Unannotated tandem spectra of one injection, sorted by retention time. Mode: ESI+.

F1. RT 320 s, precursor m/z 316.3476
strong (>30%): 149.060
medium (5-30%): 105.033 150.063
weak (<5%): 106.039 106.085 135.117 231.100 280.139 299.254 314.290

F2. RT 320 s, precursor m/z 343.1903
strong (>30%): 105.034 163.076
medium (5-30%): 109.100 123.047 164.081 189.109 237.127 267.016 307.194 325.201

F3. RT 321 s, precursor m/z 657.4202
strong (>30%): 337.106 338.109 339.109 340.113
medium (5-30%): 149.064 227.128 270.059 334.095 469.247 621.328

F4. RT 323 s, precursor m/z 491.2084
strong (>30%): 334.097
medium (5-30%): 105.033 149.060 335.099 475.107
weak (<5%): 179.001 249.043 267.053 371.081 476.110

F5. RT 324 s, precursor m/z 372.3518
strong (>30%): 105.034 149.060 313.237
medium (5-30%): 144.100 145.100 150.067 171.113 211.205 313.354 314.240

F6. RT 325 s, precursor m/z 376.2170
strong (>30%): 149.059
medium (5-30%): 105.033 150.062
weak (<5%): 106.038

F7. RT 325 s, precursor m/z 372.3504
strong (>30%): 149.059
medium (5-30%): 92.055 95.082 105.033 105.070 202.107 287.107 313.237 314.233 361.166

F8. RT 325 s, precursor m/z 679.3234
strong (>30%): 337.103 365.135 366.138
medium (5-30%): 338.106 367.142
weak (<5%): 166.130 339.107 368.720 507.332 661.406

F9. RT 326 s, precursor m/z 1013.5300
strong (>30%): 183.121 193.099 232.122 331.204 533.250 593.273 653.289 713.315 714.311 773.331

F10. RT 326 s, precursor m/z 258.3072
strong (>30%): 163.077 240.266
medium (5-30%): 105.033 125.096 143.104 164.076 223.101 225.190 239.062 248.226

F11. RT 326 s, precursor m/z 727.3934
strong (>30%): 105.070 121.100 131.084 149.056 154.075 199.148 225.164 411.238 416.058 434.073

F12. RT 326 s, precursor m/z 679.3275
strong (>30%): 337.105 365.135 366.140
medium (5-30%): 105.031 338.110
weak (<5%): 161.106 163.079 361.233 435.161 677.418

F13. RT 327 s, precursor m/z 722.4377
strong (>30%): 225.162 345.204 645.312 646.313
medium (5-30%): 117.068 131.085 145.101 285.184 405.224 406.228

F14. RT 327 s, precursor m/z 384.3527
strong (>30%): 325.237
medium (5-30%): 133.062 205.092 223.204 224.204 241.215 270.075 291.167 326.237 382.128

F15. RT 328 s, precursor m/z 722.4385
strong (>30%): 119.086 143.086 225.162 285.184 345.205 645.309 646.314
medium (5-30%): 155.084 226.165 405.230

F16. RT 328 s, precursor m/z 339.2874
strong (>30%): 337.105
weak (<5%): 105.031 163.072 247.125 337.202

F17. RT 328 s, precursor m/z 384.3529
strong (>30%): 325.235 326.241
medium (5-30%): 135.080 180.075 184.161 223.202 224.204 241.213 285.256 357.202

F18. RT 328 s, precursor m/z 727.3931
strong (>30%): 105.068 117.067 121.102 155.084 170.105 223.136 225.163 337.108 568.160 672.396

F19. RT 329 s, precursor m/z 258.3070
strong (>30%): 163.076
medium (5-30%): 93.069 121.098 123.044 203.183 215.102 223.059 239.145 243.208 256.049

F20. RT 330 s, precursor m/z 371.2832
strong (>30%): 97.101 107.084 125.096 127.111 146.050 171.100 172.103 189.112 227.130 301.096

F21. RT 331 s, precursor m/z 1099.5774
strong (>30%): 417.245 477.268 679.307 739.325 799.347 859.373 919.391 920.395 979.411 1095.504

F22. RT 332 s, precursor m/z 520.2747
strong (>30%): 149.059 293.101
medium (5-30%): 105.032 147.117 150.066 163.074 193.085 261.117 294.106 337.125

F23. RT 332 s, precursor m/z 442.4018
strong (>30%): 91.051 114.094 198.080 251.195 271.076 274.174 297.168 299.201 337.703 377.217

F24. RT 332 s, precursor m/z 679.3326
strong (>30%): 337.106 365.135 366.138
medium (5-30%): 338.109 367.143 677.387
weak (<5%): 362.187 507.246 578.285 631.283

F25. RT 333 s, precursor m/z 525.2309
strong (>30%): 184.074 192.093 291.201 319.149 337.102 471.349 488.346 489.358 507.352 508.017

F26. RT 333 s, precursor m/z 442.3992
strong (>30%): 105.078 145.050 219.101 250.134 285.139 298.276 383.285 389.651 425.254 440.342

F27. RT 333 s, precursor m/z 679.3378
strong (>30%): 337.104 365.136
medium (5-30%): 338.106 339.108 366.136 677.435
weak (<5%): 215.027 242.131 392.439 541.210

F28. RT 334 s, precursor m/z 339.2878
strong (>30%): 337.104
weak (<5%): 105.031 163.074 337.234

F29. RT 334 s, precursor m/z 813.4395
strong (>30%): 94.071 117.070 131.085 153.073 227.134 251.186 393.200 573.263 693.320 763.301

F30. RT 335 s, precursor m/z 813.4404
strong (>30%): 105.070 119.086 141.070 143.085 168.091 195.120 251.178 311.195 453.223 513.244

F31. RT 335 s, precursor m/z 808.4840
strong (>30%): 129.070 131.085 251.181 371.219 431.242 491.262 492.259 731.346 732.350 733.351

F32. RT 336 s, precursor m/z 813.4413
strong (>30%): 95.084 117.072 128.062 159.123 181.102 183.121 195.114 251.181 311.198 453.228

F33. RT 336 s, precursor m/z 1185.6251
strong (>30%): 765.347 825.367 826.365 885.385 945.412 946.418 1005.435 1065.458 1066.474 1125.476

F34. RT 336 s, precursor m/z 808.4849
strong (>30%): 131.084 251.178 371.222 431.245 611.317 731.349 732.349
medium (5-30%): 129.070 167.081 195.116

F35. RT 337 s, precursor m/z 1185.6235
strong (>30%): 259.154 765.351 826.361 885.387 945.415 1005.431 1006.429 1065.452 1066.448 1125.482

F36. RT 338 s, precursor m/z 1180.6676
strong (>30%): 444.260 623.309 705.325 765.340 885.384 945.422 1005.426 1065.453 1066.454 1125.481

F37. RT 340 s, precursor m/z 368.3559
strong (>30%): 307.264 366.138
medium (5-30%): 94.077 106.087 121.065 123.038 126.093 149.140 308.265 335.187

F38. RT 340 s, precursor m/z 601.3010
strong (>30%): 261.109 365.136 366.141
medium (5-30%): 244.090 337.094 362.130 367.150 563.734 599.271 599.353

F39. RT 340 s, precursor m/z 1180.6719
strong (>30%): 205.099 217.105 303.170 383.239 683.331 705.328 945.408 1005.414 1065.451 1125.474

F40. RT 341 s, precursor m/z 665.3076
strong (>30%): 337.104 351.120
medium (5-30%): 143.096 151.110 156.098 315.140 338.109 349.172 352.118 632.463

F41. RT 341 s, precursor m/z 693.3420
strong (>30%): 351.121 352.125 365.136
medium (5-30%): 161.097 225.107 366.141 480.234 519.277 643.415 691.422

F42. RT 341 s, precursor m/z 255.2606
strong (>30%): 105.033 117.092 163.075 193.167 220.210
medium (5-30%): 135.114 159.113 162.134 167.105 169.160

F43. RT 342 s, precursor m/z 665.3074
strong (>30%): 337.105 351.122
medium (5-30%): 107.082 168.896 193.095 263.157 338.109 339.103 352.121 353.115

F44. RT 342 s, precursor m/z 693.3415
strong (>30%): 351.120 365.136
medium (5-30%): 163.077 187.144 352.123 353.080 366.139 381.096 496.805 691.342

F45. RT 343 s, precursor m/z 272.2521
strong (>30%): 90.054 109.102 183.173
medium (5-30%): 95.084 123.116 165.163 184.178 185.177 252.204 254.213

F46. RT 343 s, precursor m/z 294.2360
strong (>30%): 112.039 114.069 124.121 217.157 255.146 255.229 277.174 277.217 283.028 292.193

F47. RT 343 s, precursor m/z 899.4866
strong (>30%): 117.070 129.068 195.115 277.195 278.197 337.216 479.248 539.263 659.309 896.441

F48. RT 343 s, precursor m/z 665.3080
strong (>30%): 337.106 351.121
medium (5-30%): 109.101 189.017 319.302 352.120 365.136 537.189 663.323 663.402

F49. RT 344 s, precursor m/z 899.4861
strong (>30%): 129.068 141.071 155.084 221.134 277.196 278.199 337.217 539.258 600.284 896.429

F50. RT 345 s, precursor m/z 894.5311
strong (>30%): 117.073 119.085 171.122 197.132 208.120 209.132 277.196 457.259 817.392 818.389

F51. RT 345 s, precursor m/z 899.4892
strong (>30%): 119.086 135.077 181.104 183.116 193.098 277.196 599.286 818.387 895.435 897.378

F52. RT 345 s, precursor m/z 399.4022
strong (>30%): 296.293
medium (5-30%): 96.007 147.076 163.084 295.170 297.295 341.271 347.265 350.921 389.098

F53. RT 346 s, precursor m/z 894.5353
strong (>30%): 95.085 181.102 207.117 277.194 419.242 808.485 817.386 818.387
medium (5-30%): 684.220 757.361

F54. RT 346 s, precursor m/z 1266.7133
strong (>30%): 117.068 153.072 221.131 469.274 1031.443 1091.478 1151.484 1152.510 1190.566 1211.519

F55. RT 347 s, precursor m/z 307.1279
strong (>30%): 163.074 291.195
medium (5-30%): 105.034 125.095 135.079 153.091 164.078 165.091 171.100 292.199

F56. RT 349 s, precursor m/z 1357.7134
strong (>30%): 1057.464 1117.495 1177.498 1237.525 1238.528 1239.526 1297.552 1298.548 1299.545 1300.552

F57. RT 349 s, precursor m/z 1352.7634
strong (>30%): 143.085 555.307 937.428 1117.479 1177.494 1237.521 1238.521 1239.549 1297.551 1298.532

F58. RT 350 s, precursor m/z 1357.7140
strong (>30%): 1117.492 1177.519 1178.505 1237.525 1238.529 1297.541 1298.553 1353.611
medium (5-30%): 435.258 1354.626

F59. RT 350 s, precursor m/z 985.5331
strong (>30%): 105.067 129.071 131.081 135.082 143.085 145.099 303.211 363.229 565.274 685.312

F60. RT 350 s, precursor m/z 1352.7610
strong (>30%): 1117.478 1118.472 1178.531 1237.542 1297.550 1298.534
medium (5-30%): 271.157 310.170 555.314 1238.517

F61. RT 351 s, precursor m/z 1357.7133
strong (>30%): 1057.451 1117.493 1118.492 1177.506 1178.502 1237.512 1238.520 1297.551 1298.547 1299.554

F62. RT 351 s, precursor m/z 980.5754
strong (>30%): 105.065 129.071 133.100 167.083 205.099 247.144 304.215 363.226 903.419 904.424

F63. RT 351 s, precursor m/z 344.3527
strong (>30%): 105.033 163.075
medium (5-30%): 95.931 125.066 164.077 165.081 283.263 284.076 284.264 310.209

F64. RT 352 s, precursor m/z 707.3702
strong (>30%): 365.135 366.137
medium (5-30%): 95.080 125.098 165.084 198.013 292.124 341.264 423.172 674.742

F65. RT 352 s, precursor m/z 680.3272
strong (>30%): 337.106 365.135
medium (5-30%): 338.104 366.137
weak (<5%): 130.074 213.107 367.260 379.259 425.207 597.325

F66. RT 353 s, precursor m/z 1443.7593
strong (>30%): 300.189 461.277 1204.534 1323.555 1324.566 1383.571 1384.582 1385.534 1385.608 1441.680

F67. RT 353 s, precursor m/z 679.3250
strong (>30%): 337.106 338.108 365.136
medium (5-30%): 337.199 339.109 366.140
weak (<5%): 316.134 321.181 367.139 470.103

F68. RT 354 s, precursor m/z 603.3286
strong (>30%): 261.109 365.136 366.140
medium (5-30%): 163.074 262.110 295.225 367.132 430.706 529.238 601.374

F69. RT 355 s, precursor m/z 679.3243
strong (>30%): 337.105 365.136
medium (5-30%): 338.108 339.106 366.138
weak (<5%): 321.186 321.675 335.189 367.143 677.331

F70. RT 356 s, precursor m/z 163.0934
strong (>30%): 105.033
medium (5-30%): 106.036

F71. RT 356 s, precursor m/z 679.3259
strong (>30%): 337.104 365.135
medium (5-30%): 338.107 366.138
weak (<5%): 334.212

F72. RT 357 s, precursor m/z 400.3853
strong (>30%): 100.048 150.137 151.115 163.072 215.027 239.236 304.048 341.268 342.267 383.288

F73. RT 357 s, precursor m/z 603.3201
strong (>30%): 261.108 365.137
medium (5-30%): 143.105 262.109 295.149 315.180 366.136 401.864 424.727 601.358

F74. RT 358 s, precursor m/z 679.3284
strong (>30%): 337.104 365.135
medium (5-30%): 338.107 366.137 367.141
weak (<5%): 339.102 381.190 498.189 627.423 668.214

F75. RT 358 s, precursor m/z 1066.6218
strong (>30%): 117.070 129.069 131.085 207.114 449.270 689.356 711.345 771.359 831.375 989.453

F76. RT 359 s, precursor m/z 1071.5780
strong (>30%): 117.067 129.070 209.134 273.170 329.224 389.243 652.308 711.331 771.349 1068.519

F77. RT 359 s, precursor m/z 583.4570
strong (>30%): 133.085 223.143 233.193 267.151 277.215 407.196 574.873 575.379 577.382 577.854

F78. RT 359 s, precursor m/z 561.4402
strong (>30%): 121.065 133.086 233.190 277.214 363.179 552.863 553.366 555.351 559.335
medium (5-30%): 273.155

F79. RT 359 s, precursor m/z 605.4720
strong (>30%): 365.134
medium (5-30%): 147.081 261.109 262.109 267.159 277.126 336.130 337.101 366.141 603.408

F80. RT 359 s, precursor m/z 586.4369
strong (>30%): 233.190 577.352 583.392 583.894 584.393
medium (5-30%): 144.084 337.122 574.883 575.385 575.876

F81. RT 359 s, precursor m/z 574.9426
strong (>30%): 573.173
medium (5-30%): 261.109 337.104 365.133
weak (<5%): 233.080 338.107 366.140 381.093

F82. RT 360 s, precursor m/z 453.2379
strong (>30%): 121.066 163.074 165.087 209.117 210.116 221.139 259.112 295.069 389.209 389.714

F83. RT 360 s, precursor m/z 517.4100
strong (>30%): 147.081 233.191 452.769 508.841 509.340 511.321 511.812 515.366
medium (5-30%): 133.082 277.216

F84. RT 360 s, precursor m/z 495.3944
strong (>30%): 430.762 486.827 487.323 489.303
medium (5-30%): 121.063 133.083 177.115 433.740 451.229 489.803

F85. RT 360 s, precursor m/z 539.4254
strong (>30%): 133.084 233.189 337.106 519.322 530.854 531.345 533.317 533.833 537.235 537.338

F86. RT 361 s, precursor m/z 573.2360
strong (>30%): 261.110 337.105 365.136
medium (5-30%): 149.058 193.083 194.091 262.113 338.108 343.102 571.349

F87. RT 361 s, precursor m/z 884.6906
strong (>30%): 120.052 217.175 221.142 224.088 233.189 258.145 262.165 325.122 615.049 867.574

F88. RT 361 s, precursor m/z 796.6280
strong (>30%): 119.083 147.081 233.187 234.192 277.211 321.234 779.513 780.509
medium (5-30%): 119.046 149.093

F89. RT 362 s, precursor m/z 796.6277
strong (>30%): 105.032 147.082 183.099 194.102 285.092 369.197 441.279 566.777 617.803 779.514

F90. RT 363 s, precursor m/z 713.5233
strong (>30%): 365.134 366.139 367.141 368.146
medium (5-30%): 105.033 215.091 303.134 369.147 463.258 710.492

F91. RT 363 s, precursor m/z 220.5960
strong (>30%): 105.032 209.063 215.023
medium (5-30%): 105.068 106.039 160.995 161.095 178.999 197.011 218.070

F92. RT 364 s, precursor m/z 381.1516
strong (>30%): 105.033
medium (5-30%): 106.036 163.075 252.010 253.011 280.040 310.051 316.005 317.016 328.059

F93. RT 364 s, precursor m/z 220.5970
strong (>30%): 105.033 163.073 209.064
medium (5-30%): 160.987 161.097 164.077 179.000 210.062 215.021 218.068

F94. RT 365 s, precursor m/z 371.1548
strong (>30%): 105.034 163.074
medium (5-30%): 106.037 164.080 235.000 283.261 293.031 295.044 310.088 369.115

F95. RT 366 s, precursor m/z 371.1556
strong (>30%): 105.033 163.075
medium (5-30%): 106.037 164.080 191.009 230.992 293.035 309.089 353.275 369.146

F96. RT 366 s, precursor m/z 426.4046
strong (>30%): 149.132 154.131 218.163 309.215 318.134 328.119 367.240 367.276 400.113 411.330

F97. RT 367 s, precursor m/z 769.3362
strong (>30%): 427.105 428.110 445.116
medium (5-30%): 106.036 160.995 163.074 179.001 197.010 215.020 429.116

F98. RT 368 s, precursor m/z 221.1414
strong (>30%): 105.034 163.074 215.020
medium (5-30%): 84.077 150.980 160.992 164.083 179.002 197.011 209.025

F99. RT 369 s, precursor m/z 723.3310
strong (>30%): 381.110 382.117
medium (5-30%): 365.144 383.114
weak (<5%): 163.073 195.036 272.196 273.168 381.251 714.562

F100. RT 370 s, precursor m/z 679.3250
strong (>30%): 337.104 365.136
medium (5-30%): 338.107 366.140
weak (<5%): 339.111 367.140

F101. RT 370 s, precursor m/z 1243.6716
strong (>30%): 223.146 261.160 325.192 501.298 943.439 1063.458 1123.515 1124.503 1183.512 1184.526

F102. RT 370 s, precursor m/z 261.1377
strong (>30%): 107.091 127.111 137.130 173.045 176.029 183.137 205.186 207.133 217.064 245.221

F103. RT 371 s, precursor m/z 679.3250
strong (>30%): 337.105 365.136
medium (5-30%): 337.204 338.108 366.138 367.138

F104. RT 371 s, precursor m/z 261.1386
strong (>30%): 93.069 109.100 117.069 121.101 128.066 163.150 207.872 229.131 245.223 259.210

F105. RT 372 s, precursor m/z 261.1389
strong (>30%): 107.083 111.082 123.122 147.114 149.132 191.147 242.066 243.156 245.228 250.307

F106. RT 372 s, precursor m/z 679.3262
strong (>30%): 337.105 365.136
medium (5-30%): 338.105 366.139 367.143
weak (<5%): 319.198 337.208

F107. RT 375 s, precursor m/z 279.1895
strong (>30%): 149.023
medium (5-30%): 121.027 150.028 167.035 245.227
weak (<5%): 108.087 119.084 121.100 137.131 151.028

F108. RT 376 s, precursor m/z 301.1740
strong (>30%): 156.098 166.058 205.126 211.063 245.078 249.051 249.120 261.042 277.265 279.052

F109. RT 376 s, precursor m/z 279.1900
strong (>30%): 149.023
medium (5-30%): 121.030 150.026
weak (<5%): 93.038 147.120 151.026 167.033 205.073 236.139 245.220

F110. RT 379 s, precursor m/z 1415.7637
strong (>30%): 1235.525 1295.562 1296.569 1355.595 1356.584 1357.578
medium (5-30%): 691.386 793.411 995.483 1237.538

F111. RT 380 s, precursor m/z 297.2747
strong (>30%): 123.115 169.122 279.231
medium (5-30%): 109.099 127.112 155.142 170.126 209.158 261.220 277.221

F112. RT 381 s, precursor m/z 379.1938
strong (>30%): 133.086 134.014 183.099 205.112 281.955 284.237 308.163 338.119 349.165 363.305

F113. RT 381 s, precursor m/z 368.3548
strong (>30%): 106.086 366.137
medium (5-30%): 170.118 240.121 246.116 275.198 293.199 307.267 331.169 365.132

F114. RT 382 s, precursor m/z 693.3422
strong (>30%): 337.104 379.152 380.151
medium (5-30%): 181.133 221.136 381.110 493.827 595.390 677.367 691.452

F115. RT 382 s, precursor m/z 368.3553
strong (>30%): 106.086 366.139
medium (5-30%): 107.089 243.104 307.262 308.115 308.263 349.306 350.311 365.130

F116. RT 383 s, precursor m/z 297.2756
strong (>30%): 183.138 251.236
medium (5-30%): 109.099 139.112 141.131 151.145 169.159 184.142 252.240 279.233

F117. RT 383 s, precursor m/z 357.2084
strong (>30%): 105.032 163.075
medium (5-30%): 119.050 177.089 236.983 308.328 319.224 338.338
weak (<5%): 239.973 339.350

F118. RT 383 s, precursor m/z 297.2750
strong (>30%): 169.159 183.138 251.237 279.233
medium (5-30%): 141.126 142.132 153.128 184.141 252.242 261.220

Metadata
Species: Homo sapiens
MS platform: maXis
Material: skin swab
Project: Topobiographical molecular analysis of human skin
